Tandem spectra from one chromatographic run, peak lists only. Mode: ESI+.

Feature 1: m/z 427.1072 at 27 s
# major
159.0277
# moderate
136.0620, 291.0692
# minor
130.0500, 137.0658, 158.9223, 160.0318, 177.0326, 292.0720, 298.0517, 307.0439, 348.0705

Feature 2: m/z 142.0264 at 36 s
# major
113.9638, 131.9744
# moderate
56.9427, 72.9373, 84.9597, 90.9477, 108.9584
# minor
98.0603, 102.9703, 116.9723, 119.9891, 120.0238, 120.9810, 124.9376, 126.0219, 132.9783, 136.9539, 142.0285

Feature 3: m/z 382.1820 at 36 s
# major
185.0983
# moderate
186.1022, 338.1891
# minor
60.0812, 126.0247, 127.0324, 185.9627, 187.0966, 203.0532, 213.9578, 229.0907, 230.0983, 235.0204, 252.0724, 339.1920, 382.1797

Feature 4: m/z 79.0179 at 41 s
# major
56.9653
# moderate
67.5102, 76.5154
# minor
57.0581, 58.5050, 63.9986, 72.9380, 74.9757, 77.0136, 79.0183, 79.0219

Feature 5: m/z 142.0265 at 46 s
# major
113.9638, 131.9745
# moderate
56.9427, 72.9374, 84.9597, 90.9477, 108.9583, 124.9376
# minor
98.0610, 102.9702, 116.9734, 120.0239, 120.9810, 126.0220, 132.9783, 136.9550, 138.0000, 142.0282

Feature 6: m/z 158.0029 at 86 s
# major
125.0027
# moderate
55.9349, 90.9477, 97.0076, 106.9920, 113.9638, 125.9612, 128.9509, 131.9744, 135.9456, 146.9615, 153.9559
# minor
72.9374, 78.9980, 88.9685, 107.9505, 108.9584, 123.9457

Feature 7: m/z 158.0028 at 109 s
# major
125.0026
# moderate
55.9348, 97.0076, 106.9919, 113.9638, 114.1278, 125.9611, 128.9508, 135.9454, 146.9614, 153.9558
# minor
72.9373, 88.9684, 90.9476, 107.9504, 108.9581, 117.0118, 131.9743

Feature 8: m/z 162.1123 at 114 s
# major
139.9844, 162.1150
# moderate
103.0403, 116.9678
# minor
60.0818, 80.9461, 83.0501, 84.9607, 85.0296, 98.9569, 102.0926, 115.9718, 117.9676, 120.0462, 138.0065, 138.9883, 140.0322, 140.9850

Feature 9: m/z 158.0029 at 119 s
# major
125.0026
# moderate
55.9349, 97.0076, 106.9919, 125.9611, 128.9509, 135.9455, 146.9614, 153.9559
# minor
72.9373, 78.9971, 88.9684, 90.9476, 107.9506, 108.9594, 113.9639, 123.9455, 131.9744

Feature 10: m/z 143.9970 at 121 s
# major
122.0193
# moderate
84.9597, 99.0440, 100.1120, 102.9702, 120.9809, 121.9662
# minor
56.9653, 62.9294, 71.0494, 85.0284, 97.0076, 98.0599, 103.9566, 116.9731, 120.0237, 127.0391, 138.9930

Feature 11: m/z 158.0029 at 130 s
# major
125.0027
# moderate
55.9349, 97.0077, 106.9920, 125.9612, 128.9509, 135.9456, 146.9615, 153.9560
# minor
57.0704, 72.9374, 78.9971, 88.9685, 90.9477, 107.9517, 108.9585, 113.9638, 131.9746

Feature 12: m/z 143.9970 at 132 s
# major
122.0194
# moderate
84.9598, 99.0440, 100.1120, 102.9703, 120.9809, 121.9663
# minor
56.9656, 62.9295, 71.0494, 81.0344, 85.0285, 97.0077, 103.9567, 116.9731, 120.0237, 127.0390, 138.9932

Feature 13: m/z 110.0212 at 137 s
# major
87.0041
# moderate
88.0043, 96.0093, 97.0096
# minor
55.0547, 56.9653, 67.0546, 72.9373, 77.9988, 79.0181, 86.0064, 88.0232, 89.0019, 90.9476, 98.0071, 106.0150

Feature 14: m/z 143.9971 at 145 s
# major
122.0193
# moderate
84.9598, 99.0440, 100.1120, 102.9702, 120.9809, 121.9663
# minor
55.0548, 56.9652, 62.9295, 71.0494, 85.0291, 97.0076, 103.9566, 116.9732, 120.0239, 127.0391, 138.9915

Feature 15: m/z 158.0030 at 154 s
# major
125.0027
# moderate
55.9349, 97.0077, 106.9920, 128.9509, 135.9456, 146.9615, 153.9560
# minor
57.0344, 72.9375, 78.9971, 88.9684, 90.9477, 107.9517, 108.9598, 113.9638, 125.9613, 131.9745

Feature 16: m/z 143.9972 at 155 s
# major
121.9663, 122.0194
# moderate
84.9598, 99.0441, 100.1121, 102.9703, 120.9810
# minor
56.9653, 62.9295, 71.0494, 81.0343, 85.0292, 97.0076, 103.9567, 116.9720, 120.0237, 127.0393, 138.9931

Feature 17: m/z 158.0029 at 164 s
# major
125.0027
# moderate
55.9349, 97.0076, 106.9920, 128.9508, 135.9456, 146.9615
# minor
72.9374, 78.9973, 88.9683, 90.9477, 107.9515, 108.9593, 113.9640, 123.9466, 125.9612, 131.9744, 153.9560

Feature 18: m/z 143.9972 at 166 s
# major
121.9663, 122.0194
# moderate
84.9598, 99.0441, 100.1121, 102.9704, 120.9811
# minor
56.9652, 62.9295, 71.0495, 79.0188, 85.0285, 88.0241, 97.0077, 103.9556, 116.9721, 120.0236, 127.0393

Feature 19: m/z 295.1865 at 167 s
# major
295.1868
# minor
59.0501, 83.9710, 98.9425, 170.0633, 205.7890, 226.2437, 232.9301, 250.9405, 272.2047

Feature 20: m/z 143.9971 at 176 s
# major
121.9663, 122.0194
# moderate
84.9598, 99.0441, 100.1121, 102.9703, 120.9810
# minor
56.9653, 62.9295, 71.0494, 79.0188, 85.0293, 88.0232, 97.0077, 116.9722, 120.0253, 127.0391, 134.0144

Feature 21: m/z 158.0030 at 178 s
# major
125.0028
# moderate
55.9349, 97.0077, 106.9921, 128.9509, 135.9457, 146.9616, 153.9561
# minor
69.0708, 72.9380, 78.9980, 88.9696, 90.9478, 107.9516, 113.9638, 117.9610, 125.9614, 131.9746

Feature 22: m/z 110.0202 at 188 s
# major
87.0041
# moderate
88.0042, 96.0093, 97.0096
# minor
56.9653, 60.0448, 67.0551, 72.9373, 77.9988, 79.0180, 86.0064, 88.0231, 89.0019, 90.9477, 98.0072, 106.0149

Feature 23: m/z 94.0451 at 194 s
# major
71.0294
# moderate
72.0281, 80.0345
# minor
56.9656, 57.0580, 62.0243, 64.9555, 67.0551, 71.0737, 77.0090, 81.0332, 82.0144, 83.0135, 84.0157, 89.0400, 91.0016, 91.0547

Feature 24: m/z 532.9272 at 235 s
# major
140.9950, 168.9897
# moderate
98.9841, 266.9661
# minor
150.9810, 169.9958, 187.0028, 248.9598, 266.9405, 267.9735, 447.3542

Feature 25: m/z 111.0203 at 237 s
# major
87.0041, 88.0043, 97.0096
# moderate
89.0020, 96.0092, 98.0073
# minor
56.9652, 57.9353, 60.0451, 70.0295, 70.9426, 72.9376, 78.9993, 79.0186, 82.0657, 90.9482, 106.0149, 107.0127

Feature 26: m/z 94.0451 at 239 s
# major
71.0294
# moderate
72.0282, 80.0345
# minor
55.0549, 60.0223, 62.9989, 67.0549, 81.0337, 83.9033, 89.0403, 91.0017

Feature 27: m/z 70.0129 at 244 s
# major
56.9653
# moderate
67.5102
# minor
58.5052

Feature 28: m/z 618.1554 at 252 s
# major
559.1423, 618.1562
# moderate
500.1375, 560.1443
# minor
56.9026, 86.0970, 104.1085, 166.8856, 246.9979, 566.7043, 613.2528

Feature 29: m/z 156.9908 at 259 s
# major
115.9642, 125.0027
# moderate
55.9349, 74.9384, 92.9489, 97.0076, 106.9920, 117.9608, 128.9525, 133.9750, 146.9630
# minor
74.9317, 110.0721, 110.9603, 112.1132, 135.9468, 135.9714, 153.9576

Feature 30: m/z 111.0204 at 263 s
# major
88.0043, 97.0096
# moderate
87.0041, 89.0020, 98.0073
# minor
56.9653, 57.9352, 60.0448, 70.0291, 72.9373, 77.9988, 78.9990, 79.0181, 90.9477, 96.0092, 102.9563, 106.0149, 107.0125

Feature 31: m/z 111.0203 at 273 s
# major
88.0043, 97.0096
# moderate
87.0041, 89.0020, 98.0073
# minor
56.9653, 60.0449, 70.0291, 72.9373, 79.0181, 79.9967, 90.9477, 96.0093, 106.0149, 107.0127

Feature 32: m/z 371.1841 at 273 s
# major
142.1229
# moderate
371.1796
# minor
98.8868, 117.8957, 133.1017, 143.1264, 365.3527

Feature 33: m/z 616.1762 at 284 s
# major
557.1628, 616.1763
# moderate
498.1496, 558.1658
# minor
497.1421, 499.1533, 500.1567, 543.1479, 544.1497, 556.1702, 559.1682

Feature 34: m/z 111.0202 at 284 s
# major
88.0042, 97.0095
# moderate
87.0041, 89.0019, 98.0072, 106.0148
# minor
56.9653, 57.9351, 60.0448, 78.9988, 79.0181, 90.9478, 96.0092, 102.9561, 107.0126

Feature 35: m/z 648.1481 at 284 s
# major
648.1484
# moderate
542.1395, 589.1349, 590.1382, 615.1686, 616.1710
# minor
86.0971, 543.1545, 555.1603, 556.1653, 557.1630, 560.1084, 575.1326, 603.1802, 614.1835, 617.1765, 633.1373, 634.1399

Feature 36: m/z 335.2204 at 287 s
# major
95.0857, 299.1996, 317.2108, 335.2188
# moderate
67.0550, 69.0707, 71.0863, 81.0700, 91.0551, 93.0708, 105.0712, 107.0867, 119.0871, 131.0872, 147.1189, 165.1295, 281.1940, 318.2207

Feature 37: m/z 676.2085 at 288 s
# major
616.1762, 617.1799
# moderate
557.1633, 558.1664, 618.1810
# minor
59.0499, 70.0659, 84.0450, 86.0972, 129.1036, 184.0761, 498.1616, 499.1638, 559.1801, 616.0786

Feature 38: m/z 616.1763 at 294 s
# major
557.1631, 616.1765
# moderate
498.1501, 558.1660
# minor
497.1397, 499.1536, 500.1568, 543.1492, 544.1496, 556.1681, 559.1689

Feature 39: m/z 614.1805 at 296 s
# major
557.1632
# moderate
498.1504, 614.1810
# minor
496.1554, 497.1443, 543.1472, 555.1679, 556.1708

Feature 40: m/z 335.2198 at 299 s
# major
95.0855, 155.1068, 335.2186
# moderate
67.0546, 69.0703, 71.0858, 81.0700, 85.0295, 91.0552, 93.0699, 99.0805, 105.0711, 109.1012, 117.0713, 119.0857, 137.0964, 147.0807, 151.1120

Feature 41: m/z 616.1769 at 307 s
# major
557.1632, 616.1768
# moderate
498.1497, 558.1664
# minor
104.1059, 122.0600, 140.0690, 152.0692, 188.0922, 220.0349, 313.2729, 314.2745, 499.1533, 514.2908, 532.3033, 543.1511, 544.1475, 559.1681

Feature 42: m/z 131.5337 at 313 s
# major
88.0042, 97.0095
# moderate
86.0965, 87.0040, 89.0019, 98.0071, 115.9641, 117.9595
# minor
78.9987, 90.0007, 100.0141, 101.0113, 105.0699, 106.0148, 107.0125, 113.9636, 116.9722, 118.9674

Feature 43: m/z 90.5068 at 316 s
# major
88.0042
# moderate
56.9652, 57.9352, 87.0040, 89.0019
# minor
52.0186, 55.0421, 59.9307, 72.0810, 72.9373, 74.9375, 78.9991, 79.0180, 84.9459

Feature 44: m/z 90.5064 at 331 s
# major
88.0042
# moderate
57.9352, 59.9306, 87.0041, 89.0019
# minor
52.0187, 55.0420, 55.9348, 56.9652, 72.0810, 72.9373, 74.9376, 75.9455, 76.9332, 84.9457

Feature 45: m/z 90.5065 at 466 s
# major
88.0042
# moderate
57.9352, 87.0040, 89.0019
# minor
55.0421, 56.9652, 59.9306, 72.9373, 74.9376, 75.9452, 76.9330, 78.9988, 79.9964, 84.9457, 86.9411

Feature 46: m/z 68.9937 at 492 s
# major
56.9652
# minor
55.9349, 58.5050

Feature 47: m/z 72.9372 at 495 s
# major
56.0499
# moderate
55.0547, 57.0339, 59.5215, 71.0293, 72.9373
# minor
55.9349, 57.0578, 57.0703, 58.9983, 60.0218, 60.9581, 68.5268

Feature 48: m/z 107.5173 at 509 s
# major
86.0064
# moderate
67.9352, 95.0116, 97.0094
# minor
67.0550, 72.9373, 77.0018, 79.0544, 85.0068, 85.9461, 87.0041, 88.0043, 88.9530, 90.9476, 103.9566

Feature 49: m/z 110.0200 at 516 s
# major
87.0041
# moderate
96.0093
# minor
70.9420, 72.9373, 77.9987, 86.0065, 88.0041, 88.9523, 89.0019, 90.9476, 97.0095, 106.9629

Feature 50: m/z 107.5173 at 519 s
# major
86.0064
# moderate
67.9352, 95.0116, 97.0094
# minor
67.0300, 67.0550, 70.9424, 72.9373, 77.0017, 79.0544, 85.0069, 87.0046, 88.0044, 88.9531, 90.9485, 94.0128

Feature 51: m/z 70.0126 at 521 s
# major
56.9652
# moderate
67.5102
# minor
58.5049, 59.5219

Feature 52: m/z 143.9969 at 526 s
# major
84.9597, 122.0193
# moderate
99.0441, 100.1120, 102.9702, 116.9720, 120.9810, 121.9663
# minor
71.0494, 72.9373, 90.9476, 97.0076, 113.9637, 117.9799, 118.9675, 120.0237, 127.0390, 132.9764

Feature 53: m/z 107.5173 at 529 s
# major
86.0064
# moderate
67.9352, 95.0116, 97.0091
# minor
67.0550, 72.9378, 77.0019, 79.0544, 85.0069, 87.0047, 88.0042, 88.9531, 90.9484

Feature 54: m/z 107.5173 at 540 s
# major
86.0064
# moderate
67.9352, 95.0116, 97.0091
# minor
56.9655, 67.0297, 67.0548, 70.9426, 72.9379, 77.0017, 79.0549, 85.0070, 87.0047, 88.0051, 88.9528, 90.9486, 103.9567

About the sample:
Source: Mus musculus
Instrument: Q-Exactive
Preparation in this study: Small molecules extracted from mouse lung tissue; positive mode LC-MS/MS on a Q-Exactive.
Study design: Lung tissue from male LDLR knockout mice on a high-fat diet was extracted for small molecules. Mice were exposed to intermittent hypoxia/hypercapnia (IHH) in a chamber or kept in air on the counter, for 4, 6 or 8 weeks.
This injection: time: 4 weeks; genotype: LDLR knockout; material: lung tissue; medium: high-fat diet; method: positive mode LC-MS/MS, Q-Exactive; setting: On counter; latitude and longitude as deposited: 32.84 N, 117.26 W; treatment: air control
Study: Mouse Lung Tissue Extract
